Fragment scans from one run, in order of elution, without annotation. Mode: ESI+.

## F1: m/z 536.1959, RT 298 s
strong (>30%): 263.059
medium (5-30%): 197.118 262.053 264.061 265.056
weak (<5%): 181.087 183.102 198.121

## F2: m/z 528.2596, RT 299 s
strong (>30%): 183.102 239.128
medium (5-30%): 182.096 184.087 184.106 224.104 225.112 226.117 235.134 238.119 240.130 445.196 447.242 465.257

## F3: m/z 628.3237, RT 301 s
strong (>30%): 183.102 209.082
medium (5-30%): 127.085 197.120 208.074 210.085 225.114 355.183
weak (<5%): 184.109 211.134 313.147 622.031 625.029 626.413

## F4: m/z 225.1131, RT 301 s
strong (>30%): 182.094 183.101
medium (5-30%): 165.067 166.074 167.074 168.076 181.082 184.105
weak (<5%): 103.053 109.100 116.062 149.007 151.005 180.079

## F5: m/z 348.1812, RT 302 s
strong (>30%): 197.118
medium (5-30%): 196.111 198.122 348.178
weak (<5%): 211.134

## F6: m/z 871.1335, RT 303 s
strong (>30%): 216.098 329.181
medium (5-30%): 105.067 136.075 171.110 173.091 181.062 183.104 199.108 217.102 330.185 399.191 442.261 484.289

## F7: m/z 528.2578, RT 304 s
strong (>30%): 183.102 239.127
medium (5-30%): 182.096 184.088 184.104 211.135 225.111 237.114 238.122 240.130
weak (<5%): 168.095 197.113 226.113 525.298

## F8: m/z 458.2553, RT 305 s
strong (>30%): 183.103
medium (5-30%): 182.095 184.106
weak (<5%): 181.086

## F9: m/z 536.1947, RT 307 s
strong (>30%): 183.102 263.059
medium (5-30%): 182.096 184.105 264.062
weak (<5%): 262.053

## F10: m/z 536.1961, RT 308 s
strong (>30%): 183.102 263.059
medium (5-30%): 182.096 184.105 264.062
weak (<5%): 262.052

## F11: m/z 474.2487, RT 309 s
strong (>30%): 199.098
medium (5-30%): 146.060 164.070 171.103 183.103 198.090 200.100 274.144 275.147
weak (<5%): 201.103

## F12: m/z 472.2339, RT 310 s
strong (>30%): 199.097
medium (5-30%): 146.060 164.070 171.103 183.103 198.091 200.101 274.143
weak (<5%): 159.066 256.132 275.146

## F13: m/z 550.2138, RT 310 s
strong (>30%): 196.110 277.075
medium (5-30%): 195.103 197.114 211.135 276.070 278.077 279.073
weak (<5%): 183.100 194.099 198.117 213.116 335.193 375.183

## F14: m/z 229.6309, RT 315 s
strong (>30%): 166.074 183.104 184.107 199.074
medium (5-30%): 131.078 165.070 167.078 181.088 182.093
weak (<5%): 119.072 120.080 156.088 185.111 198.066

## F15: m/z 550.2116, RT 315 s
strong (>30%): 277.075
medium (5-30%): 196.110 197.119 276.073 278.079 279.071
weak (<5%): 158.119 183.102 195.104 213.114 279.036 409.159 453.298

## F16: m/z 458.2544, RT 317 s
strong (>30%): 183.103
medium (5-30%): 182.095 184.106

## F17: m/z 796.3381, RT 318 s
strong (>30%): 409.162 410.166
medium (5-30%): 120.082 183.100 184.105 337.109 410.261 411.166
weak (<5%): 159.092 341.206 351.155 353.221 536.976 778.417

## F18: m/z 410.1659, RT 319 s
strong (>30%): 183.101
medium (5-30%): 107.085 131.086 147.115 184.108 195.109 215.175 221.126 247.174 279.229 300.197 337.151 355.270 410.165

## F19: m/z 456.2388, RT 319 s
strong (>30%): 183.102
medium (5-30%): 182.096 184.106

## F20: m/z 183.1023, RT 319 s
strong (>30%): 166.075 181.086 183.103
medium (5-30%): 141.067 153.069 165.069 167.076 168.081 180.079
weak (<5%): 116.061 142.077 143.073 154.075 169.063

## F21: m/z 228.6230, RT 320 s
strong (>30%): 183.103
medium (5-30%): 165.071 166.076 167.079 174.055 181.087 182.096 184.106 199.073
weak (<5%): 129.034 147.043 159.065 163.062 180.080

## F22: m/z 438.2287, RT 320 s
strong (>30%): 215.177 339.270 400.320 401.325
medium (5-30%): 144.102 159.115 161.136 163.148 183.104 187.148 201.167 211.149 243.177 321.259

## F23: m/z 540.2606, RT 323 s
strong (>30%): 235.134 236.141
medium (5-30%): 183.106 220.110 234.125 237.148 398.195 399.198 414.296 426.199 537.233 540.260
weak (<5%): 197.120 268.130

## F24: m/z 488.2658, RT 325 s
strong (>30%): 213.113
medium (5-30%): 148.076 198.090 212.107 214.117 274.143
weak (<5%): 146.060 149.079 164.072 185.119 197.084 197.117 276.159

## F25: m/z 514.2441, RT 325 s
strong (>30%): 183.102 225.113
medium (5-30%): 184.087 184.102 197.117 224.107 226.116
weak (<5%): 182.096 211.134 257.143 286.138

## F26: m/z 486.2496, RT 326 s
strong (>30%): 213.113
medium (5-30%): 146.060 198.090 212.107 214.116 274.143
weak (<5%): 164.070 185.118 256.132 486.251

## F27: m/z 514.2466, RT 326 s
strong (>30%): 211.133 225.113
medium (5-30%): 182.096 183.102 184.087 184.101 197.117 199.096 212.138 224.108 226.115 241.108
weak (<5%): 140.066 285.135

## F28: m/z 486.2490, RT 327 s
strong (>30%): 213.113
medium (5-30%): 146.059 183.103 198.091 199.097 212.107 214.117 241.107 274.144
weak (<5%): 170.093 185.117 197.088 197.120 256.134

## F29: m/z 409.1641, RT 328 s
strong (>30%): 409.161
medium (5-30%): 95.083 133.101 159.122 161.130 169.100 183.114 209.135 223.129 245.092 245.156 250.100 289.104 355.271

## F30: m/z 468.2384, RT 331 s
strong (>30%): 197.118
medium (5-30%): 182.094 183.100 196.112 198.122
weak (<5%): 95.082 154.071 157.100 184.106 468.233

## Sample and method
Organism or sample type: Mus musculus
Mass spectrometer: impact
This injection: extract: methanol-water (1:1); material: caecum tissue; method: C18 RP-UHPLC, Bruker Maxis Impact, positive ESI; health: healthy
Project: SEED Grants - Intestinal FXR agonism protects against colon cancer via secondary metabolites communication
